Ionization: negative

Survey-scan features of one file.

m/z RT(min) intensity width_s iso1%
624.000 1.85 1.2e2 5 -
1064.213 1.85 9.8e1 3 -
117.018 1.85 9.5e1 5 -
290.967 1.85 8.8e1 4 -
664.054 1.85 7.1e1 5 -
737.021 1.85 5.1e1 5 68
841.009 1.85 3.6e1 3 -
733.021 1.85 3.6e1 6 -
513.149 1.87 1.5e2 6 -
454.052 1.87 6.2e1 8 -
637.071 1.92 5.8e1 7 -
763.214 1.94 1.5e2 6 -
645.189 1.94 1.2e2 5 -
646.202 1.94 4.4e1 9 -
647.200 1.94 3.8e1 8 -
577.938 1.96 1.5e2 6 -
507.979 1.96 1.0e2 6 -
544.981 1.96 4.4e1 5 -
452.053 1.97 1.7e3 5 21
451.063 1.97 1.6e3 5 -
386.058 1.97 3.6e2 5 -
505.981 1.97 1.8e2 5 -
901.120 1.97 1.2e2 4 -
575.938 1.97 1.2e2 6 -
574.943 1.97 8.9e1 5 -
551.989 1.97 8.7e1 6 -
958.048 1.97 8.2e1 4 -
387.067 1.97 6.8e1 5 -
573.938 1.97 6.7e1 7 -
483.123 1.97 6.5e1 8 23
548.974 1.97 6.2e1 4 -
685.182 2.01 1.4e2 6 -
161.892 2.13 3.8e1 21 -
479.047 2.18 5.3e1 5 -
643.116 2.26 5.8e1 4 -
325.106 2.26 3.2e1 7 -
536.115 2.28 5.6e2 4 -
248.940 2.31 3.3e1 35 -
464.069 2.33 2.3e3 5 -
465.075 2.35 1.3e3 4 -
